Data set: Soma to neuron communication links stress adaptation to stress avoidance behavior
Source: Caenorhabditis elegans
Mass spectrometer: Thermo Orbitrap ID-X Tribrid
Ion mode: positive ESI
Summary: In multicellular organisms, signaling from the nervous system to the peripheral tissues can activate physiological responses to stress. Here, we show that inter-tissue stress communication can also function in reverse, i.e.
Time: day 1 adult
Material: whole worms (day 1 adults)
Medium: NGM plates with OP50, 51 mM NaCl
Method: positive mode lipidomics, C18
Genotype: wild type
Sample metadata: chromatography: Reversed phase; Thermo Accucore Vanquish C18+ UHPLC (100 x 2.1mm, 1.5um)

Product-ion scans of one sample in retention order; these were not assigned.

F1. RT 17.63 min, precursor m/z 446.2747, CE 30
#mass;Intensity %
300.022;22
264.586;22
102.127;26
92.264;22
88.112;100
75.583;20
59.587;19
51.243;19

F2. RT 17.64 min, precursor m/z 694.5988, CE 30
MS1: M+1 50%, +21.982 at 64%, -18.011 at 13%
#mass;Intensity %
296.070;100
192.119;95
116.678;97

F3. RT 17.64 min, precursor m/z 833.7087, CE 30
#mass;Intensity %
356.069;6
355.070;8
299.062;7
186.078;7
185.077;20
184.073;100
184.052;5
149.045;6
88.112;4

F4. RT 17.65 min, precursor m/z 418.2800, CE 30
#mass;Intensity %
329.090;35
288.069;34
212.884;32
97.065;38
88.112;100
59.060;55

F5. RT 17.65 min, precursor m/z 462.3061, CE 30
#mass;Intensity %
206.921;32
126.860;27
112.952;33
102.127;77
88.112;100

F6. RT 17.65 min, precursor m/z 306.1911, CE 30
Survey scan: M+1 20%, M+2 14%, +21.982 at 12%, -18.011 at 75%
#mass;Intensity %
294.995;99
185.307;80
98.631;69
50.643;100
50.051;79

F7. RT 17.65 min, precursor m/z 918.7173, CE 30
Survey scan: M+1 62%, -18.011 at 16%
#mass;Intensity %
322.533;82
266.882;75
184.073;100
137.544;89
111.289;85
101.734;74

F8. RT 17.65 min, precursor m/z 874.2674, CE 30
#mass;Intensity %
815.510;85
439.690;66
397.849;76
397.782;64
387.389;62
304.761;65
250.252;64
184.074;100
174.121;77

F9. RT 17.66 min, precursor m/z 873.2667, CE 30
#mass;Intensity %
99.213;100

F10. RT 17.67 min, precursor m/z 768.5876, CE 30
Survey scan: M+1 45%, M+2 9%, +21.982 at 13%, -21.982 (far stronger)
#mass;Intensity %
768.597;65
725.546;93
690.553;23
627.570;28
605.583;93
233.985;22
184.073;33
164.008;100
120.966;44
85.101;35

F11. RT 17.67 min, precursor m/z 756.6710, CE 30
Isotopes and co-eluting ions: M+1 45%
#mass;Intensity %
184.073;38
130.146;25
121.101;24
113.060;100

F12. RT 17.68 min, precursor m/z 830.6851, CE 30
#mass;Intensity %
184.073;100

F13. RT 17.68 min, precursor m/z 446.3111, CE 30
#mass;Intensity %
244.135;22
209.963;20
102.128;31
88.112;100
87.058;22

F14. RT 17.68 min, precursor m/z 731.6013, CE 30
#mass;Intensity %
591.568;41
340.296;100
339.289;86
184.073;50
113.060;98
84.996;39

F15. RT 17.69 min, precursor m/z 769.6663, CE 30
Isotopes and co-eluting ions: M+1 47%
#mass;Intensity %
434.877;65
349.362;61
300.119;56
218.040;59
184.073;100
181.123;63

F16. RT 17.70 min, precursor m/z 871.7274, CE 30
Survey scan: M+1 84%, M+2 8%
#mass;Intensity %
754.556;94
311.953;96
281.913;97
268.982;95
177.852;92
152.859;100
147.841;95
126.091;94

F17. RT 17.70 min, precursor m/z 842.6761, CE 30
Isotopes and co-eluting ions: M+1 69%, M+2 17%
#mass;Intensity %
542.095;21
184.074;100
167.084;15
148.885;19

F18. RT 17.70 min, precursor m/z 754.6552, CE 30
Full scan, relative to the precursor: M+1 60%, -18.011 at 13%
#mass;Intensity %
576.873;81
321.894;85
265.253;90
204.962;100
98.033;88

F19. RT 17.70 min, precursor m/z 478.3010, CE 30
#mass;Intensity %
88.112;100

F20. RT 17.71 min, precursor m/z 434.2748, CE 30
#mass;Intensity %
242.807;27
88.112;100
74.096;42
59.060;41

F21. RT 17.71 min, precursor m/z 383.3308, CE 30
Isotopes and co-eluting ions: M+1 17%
#mass;Intensity %
383.330;100
213.209;19
95.085;22
82.888;18
56.962;17

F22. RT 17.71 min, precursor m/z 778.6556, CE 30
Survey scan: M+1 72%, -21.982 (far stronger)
#mass;Intensity %
737.802;21
577.528;27
417.786;20
184.073;100

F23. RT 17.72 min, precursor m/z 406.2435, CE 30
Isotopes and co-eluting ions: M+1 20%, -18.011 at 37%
#mass;Intensity %
387.003;48
192.512;32
161.500;39
102.128;39
99.790;37
97.285;31
88.112;100
80.659;31
65.737;35
56.686;39
55.781;31

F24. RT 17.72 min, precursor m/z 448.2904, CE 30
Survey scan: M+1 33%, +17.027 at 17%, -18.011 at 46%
#mass;Intensity %
281.826;16
102.128;19
88.112;100
59.060;24

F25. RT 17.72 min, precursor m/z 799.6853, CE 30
#mass;Intensity %
759.612;11
659.605;10
575.992;9
422.078;11
251.254;45
250.253;88
238.253;15
184.073;38
88.112;100

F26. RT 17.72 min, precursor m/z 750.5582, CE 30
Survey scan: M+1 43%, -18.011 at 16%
#mass;Intensity %
437.319;5
88.112;100

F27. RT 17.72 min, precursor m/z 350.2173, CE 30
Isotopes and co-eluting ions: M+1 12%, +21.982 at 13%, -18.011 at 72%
#mass;Intensity %
334.973;100
292.130;89
283.195;94
228.931;86

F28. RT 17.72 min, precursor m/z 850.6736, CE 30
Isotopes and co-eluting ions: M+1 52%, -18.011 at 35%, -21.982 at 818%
#mass;Intensity %
850.673;100
709.617;2
216.047;1
194.066;1
184.072;4
171.948;1

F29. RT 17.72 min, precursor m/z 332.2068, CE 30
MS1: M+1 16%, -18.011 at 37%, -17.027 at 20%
#mass;Intensity %
157.764;73
104.660;59
96.771;69
89.636;61
88.112;100
85.894;68
57.426;72

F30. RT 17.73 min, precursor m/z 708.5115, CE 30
#mass;Intensity %
663.454;34
607.395;71
551.330;98
524.081;12
496.263;15
495.266;100
446.365;12
439.204;14
322.318;12
322.261;12
296.795;12
102.128;20

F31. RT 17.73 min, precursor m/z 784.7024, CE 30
#mass;Intensity %
393.479;39
238.290;31
184.073;100
172.060;99
163.147;27
148.989;28
88.112;32

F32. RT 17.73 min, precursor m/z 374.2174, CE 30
#mass;Intensity %
317.308;30
193.013;28
102.127;37
97.065;40
88.112;100
81.893;31

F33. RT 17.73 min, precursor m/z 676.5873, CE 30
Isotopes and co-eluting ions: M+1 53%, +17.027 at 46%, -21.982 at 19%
#mass;Intensity %
425.304;65
409.307;56
355.320;77
184.073;100

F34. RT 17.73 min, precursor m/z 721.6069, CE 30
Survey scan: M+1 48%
#mass;Intensity %
523.598;87
431.861;76
397.272;89
392.163;87
366.803;93
360.872;84
277.739;100

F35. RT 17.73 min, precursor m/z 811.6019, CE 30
#mass;Intensity %
670.581;5
649.635;6
633.640;8
631.622;24
630.614;10
268.262;8
251.256;42
250.253;100
239.257;7
238.253;19
184.074;4
164.008;7
120.967;5

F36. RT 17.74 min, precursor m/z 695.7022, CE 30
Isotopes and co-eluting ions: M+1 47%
#mass;Intensity %
250.253;5
88.112;100

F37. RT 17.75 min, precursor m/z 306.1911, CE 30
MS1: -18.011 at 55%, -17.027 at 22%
#mass;Intensity %
96.541;93
84.698;100
58.614;98

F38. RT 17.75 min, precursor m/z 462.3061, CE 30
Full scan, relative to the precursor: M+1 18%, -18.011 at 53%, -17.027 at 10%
#mass;Intensity %
277.332;42
215.917;35
102.128;80
88.112;100

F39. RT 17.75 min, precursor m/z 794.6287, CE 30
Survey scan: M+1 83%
#mass;Intensity %
669.766;34
483.485;42
475.378;79
313.979;36
296.874;41
250.255;100
243.212;44
201.164;44
184.074;66
133.101;45
132.138;44
121.102;47
107.085;47
105.069;53
95.085;58

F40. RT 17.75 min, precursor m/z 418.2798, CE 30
#mass;Intensity %
161.856;37
102.127;33
88.112;100
85.961;34
66.894;36
59.060;59
